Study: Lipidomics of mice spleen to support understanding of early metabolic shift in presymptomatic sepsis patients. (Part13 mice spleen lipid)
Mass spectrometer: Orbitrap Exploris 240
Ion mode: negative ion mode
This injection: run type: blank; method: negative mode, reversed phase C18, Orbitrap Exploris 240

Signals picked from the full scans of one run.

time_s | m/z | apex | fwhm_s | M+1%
775 | 225.798 | 8.1e4 | 5 | -
775 | 482.811 | 6.1e4 | 14 | -
775 | 227.796 | 6.0e4 | 3 | -
786 | 218.817 | 1.2e5 | 278 | -
787 | 297.869 | 1.4e5 | 243 | -
787 | 301.863 | 5.9e4 | 41 | -
788 | 492.109 | 2.7e5 | 30 | -
788 | 220.814 | 1.3e5 | 174 | -
789 | 494.244 | 9.6e4 | 27 | 26
789 | 564.148 | 5.9e4 | 15 | -
789 | 299.866 | 1.5e5 | 154 | -
789 | 496.103 | 1.0e5 | 23 | -
789 | 515.115 | 5.9e4 | 22 | -
791 | 493.242 | 3.1e5 | 28 | -
791 | 494.106 | 2.5e5 | 27 | -
791 | 502.137 | 3.6e5 | 31 | -
791 | 344.885 | 6.4e4 | 103 | -
792 | 504.135 | 2.3e5 | 29 | -
792 | 203.074 | 7.5e4 | 24 | -
793 | 1180.128 | 5.3e5 | 4 | 85
793 | 1178.129 | 4.1e5 | 4 | 92
793 | 1190.158 | 3.7e5 | 4 | 72
793 | 1099.271 | 2.8e5 | 4 | 98
793 | 1188.158 | 2.4e5 | 4 | 104
793 | 1169.237 | 2.3e5 | 4 | 117
793 | 1091.242 | 1.2e5 | 5 | 97
793 | 1090.243 | 8.7e4 | 4 | -
793 | 1089.240 | 7.9e4 | 4 | -
793 | 1167.258 | 7.8e4 | 5 | 111
793 | 1199.188 | 7.6e4 | 2 | -
793 | 1201.133 | 7.6e4 | 4 | 90
793 | 495.108 | 7.1e4 | 22 | -
793 | 448.100 | 6.7e4 | 6 | -
793 | 565.281 | 6.5e4 | 22 | -
793 | 310.906 | 6.4e4 | 184 | -
793 | 201.071 | 5.9e4 | 15 | -
793 | 202.079 | 6.8e5 | 37 | 13
793 | 203.087 | 2.2e5 | 38 | -
793 | 1216.105 | 7.9e4 | 5 | 90
793 | 1116.259 | 6.3e4 | 3 | 100
794 | 493.111 | 8.0e4 | 20 | -
794 | 223.886 | 6.3e4 | 57 | -
795 | 263.889 | 2.2e5 | 335 | -
796 | 307.897 | 6.5e4 | 51 | -
796 | 522.195 | 5.9e4 | 27 | -
796 | 512.166 | 1.6e5 | 24 | 35
796 | 606.195 | 1.2e5 | 32 | 48
797 | 456.132 | 7.8e4 | 20 | -
797 | 505.137 | 6.9e4 | 27 | -
798 | 259.934 | 1.0e5 | 278 | -
798 | 619.223 | 7.2e4 | 54 | -
798 | 394.891 | 5.9e4 | 155 | -
799 | 261.892 | 3.0e5 | 824 | -
799 | 492.362 | 7.9e4 | 31 | -
800 | 626.253 | 1.1e5 | 45 | -
800 | 574.177 | 8.5e4 | 33 | 44
800 | 346.881 | 6.5e4 | 32 | -
801 | 607.328 | 1.6e5 | 28 | -
802 | 503.140 | 1.1e5 | 22 | -
802 | 677.545 | 6.6e4 | 11 | -
802 | 461.116 | 5.9e4 | 31 | -
803 | 747.384 | 2.3e5 | 4 | 43
803 | 757.413 | 1.2e5 | 3 | -
804 | 491.359 | 2.2e5 | 33 | -
804 | 609.557 | 1.9e5 | 12 | 48
804 | 418.071 | 1.6e5 | 33 | -
804 | 626.547 | 1.1e5 | 8 | -
804 | 232.915 | 8.8e4 | 254 | -
804 | 759.412 | 6.0e4 | 3 | -
804 | 616.224 | 2.1e5 | 55 | -
804 | 618.221 | 1.6e5 | 51 | -
806 | 219.892 | 2.0e5 | 677 | -
806 | 644.850 | 8.0e4 | 71 | -
806 | 424.911 | 6.8e4 | 33 | -
806 | 368.889 | 1.1e5 | 310 | -
807 | 599.528 | 8.3e4 | 14 | -
809 | 420.841 | 8.2e4 | 245 | -
810 | 221.889 | 2.1e5 | 656 | -
810 | 416.074 | 1.9e5 | 34 | 26
810 | 242.898 | 1.5e5 | 441 | -
810 | 692.340 | 1.4e5 | 4 | 32
810 | 446.102 | 1.5e5 | 37 | 27
810 | 617.226 | 1.1e5 | 49 | -
811 | 444.106 | 1.4e5 | 41 | -
813 | 576.174 | 6.4e4 | 35 | -
817 | 1252.149 | 2.8e5 | 4 | 114
817 | 1173.289 | 2.7e5 | 3 | 96
817 | 1243.260 | 1.9e5 | 4 | 108
817 | 1277.155 | 9.4e4 | 4 | 62
817 | 1164.260 | 9.2e4 | 3 | 96
817 | 1242.277 | 9.0e4 | 3 | -
818 | 1254.147 | 4.8e5 | 3 | 86
818 | 1262.178 | 2.4e5 | 3 | 101
818 | 1163.261 | 7.8e4 | 3 | -
818 | 1190.279 | 6.7e4 | 3 | 104
819 | 310.931 | 2.6e5 | 303 | 9
819 | 1241.276 | 6.9e4 | 5 | -
830 | 690.261 | 5.9e4 | 22 | -
834 | 737.592 | 6.7e4 | 10 | 53
837 | 1328.167 | 3.2e5 | 4 | 89
837 | 1248.310 | 2.1e5 | 4 | 97
837 | 1326.167 | 1.9e5 | 4 | 126
837 | 1247.308 | 1.6e5 | 4 | -
837 | 1317.278 | 1.6e5 | 4 | 103
837 | 1336.197 | 1.3e5 | 4 | 121
837 | 1316.294 | 7.4e4 | 3 | -
837 | 1238.279 | 6.3e4 | 3 | 115
842 | 244.895 | 9.6e4 | 246 | -
844 | 637.589 | 7.7e4 | 9 | 55
846 | 720.371 | 1.1e5 | 4 | 41
849 | 327.921 | 6.3e4 | 261 | -
854 | 1402.185 | 2.5e5 | 4 | 77
854 | 1322.330 | 1.5e5 | 3 | 88
854 | 1412.215 | 1.4e5 | 4 | 84
854 | 1400.187 | 1.3e5 | 3 | 116
854 | 1391.298 | 1.0e5 | 4 | 94
854 | 1321.328 | 9.6e4 | 4 | -
854 | 1410.215 | 8.4e4 | 4 | 102
856 | 688.263 | 5.9e4 | 63 | -
857 | 756.372 | 6.4e4 | 5 | 43
868 | 1474.205 | 8.5e4 | 4 | 115
868 | 1395.346 | 7.3e4 | 4 | 110
878 | 748.402 | 8.5e4 | 3 | 42
888 | 784.404 | 6.3e4 | 3 | 39
890 | 730.309 | 6.5e4 | 79 | 59
892 | 609.594 | 1.3e5 | 4 | 45
893 | 626.584 | 7.9e4 | 4 | -
905 | 776.433 | 6.1e4 | 4 | 27
932 | 768.708 | 7.0e4 | 11 | 57
950 | 488.828 | 6.0e4 | 54 | -
954 | 796.740 | 7.2e4 | 8 | 60
961 | 805.623 | 6.1e4 | 46 | 69
1010 | 395.908 | 7.3e4 | 305 | -
1011 | 877.662 | 7.9e4 | 5 | 69
1011 | 572.851 | 7.0e4 | 103 | -
1012 | 514.893 | 1.6e5 | 207 | -
1012 | 609.558 | 6.5e4 | 5 | 49
1012 | 492.362 | 5.8e4 | 11 | -
1013 | 377.273 | 1.2e5 | 30 | 33
1013 | 718.855 | 6.6e4 | 31 | -
1014 | 294.953 | 1.3e5 | 229 | 20
1014 | 919.708 | 1.2e5 | 8 | 65
1014 | 582.880 | 1.2e5 | 167 | -
1014 | 300.902 | 8.7e4 | 294 | -
1014 | 329.085 | 6.8e4 | 7 | -
1014 | 436.877 | 6.6e4 | 232 | -
1015 | 491.359 | 1.5e5 | 10 | -
1019 | 504.864 | 7.8e4 | 117 | -
1023 | 303.939 | 1.1e5 | 244 | -
1095 | 227.491 | 1.0e5 | 4 | -
1095 | 227.497 | 8.1e4 | 4 | -
1098 | 329.085 | 6.8e4 | 106 | -
1113 | 312.172 | 7.5e4 | 178 | -
1118 | 265.148 | 8.5e4 | 119 | -
1135 | 357.878 | 6.2e4 | 124 | -
1136 | 291.200 | 6.1e4 | 103 | -
1139 | 297.153 | 1.7e5 | 254 | -
1141 | 326.188 | 8.6e4 | 272 | -
1141 | 340.203 | 5.9e4 | 43 | -
1147 | 277.184 | 7.3e4 | 209 | -
1147 | 223.985 | 5.8e4 | 96 | -
1150 | 231.932 | 2.2e5 | 218 | -
1154 | 379.156 | 1.0e5 | 178 | -
1158 | 421.226 | 1.4e5 | 267 | -
1168 | 461.159 | 6.2e4 | 176 | -
1170 | 228.903 | 7.0e4 | 120 | -
1180 | 391.897 | 9.3e4 | 124 | -
1180 | 299.919 | 1.2e5 | 172 | -
1180 | 393.171 | 1.1e5 | 235 | -
1182 | 305.936 | 8.4e4 | 202 | -
1182 | 298.887 | 7.9e4 | 170 | -
1191 | 432.865 | 8.8e4 | 112 | -
1196 | 394.891 | 9.1e4 | 3 | -
1202 | 265.951 | 2.0e5 | 218 | -
1203 | 595.859 | 9.0e4 | 108 | -
1205 | 731.833 | 5.9e4 | 87 | -
1208 | 527.872 | 9.2e4 | 104 | -
1210 | 323.909 | 1.3e5 | 193 | -
1217 | 407.187 | 6.8e4 | 146 | -
1218 | 296.890 | 1.2e5 | 190 | -
1220 | 255.922 | 9.4e4 | 177 | -
1220 | 429.859 | 7.7e4 | 108 | -
1225 | 271.921 | 1.0e5 | 372 | -
1226 | 306.919 | 3.6e5 | 193 | -
1226 | 366.874 | 6.4e4 | 14 | -
1228 | 401.925 | 1.7e5 | 169 | -
1231 | 456.878 | 6.1e4 | 7 | -
1233 | 500.852 | 8.9e4 | 101 | -
1233 | 459.884 | 8.4e4 | 118 | -
1233 | 435.894 | 1.4e5 | 133 | -
1233 | 544.184 | 8.2e4 | 141 | -
1235 | 204.940 | 6.3e4 | 7 | -
1238 | 469.913 | 1.6e5 | 115 | -
1239 | 537.901 | 1.4e5 | 109 | -
1245 | 333.938 | 2.4e5 | 176 | -
1245 | 308.917 | 1.1e5 | 105 | -
1246 | 326.903 | 6.2e4 | 4 | -
1246 | 384.862 | 6.1e4 | 3 | -
1248 | 364.877 | 7.2e4 | 126 | -
1248 | 355.158 | 6.1e4 | 33 | -
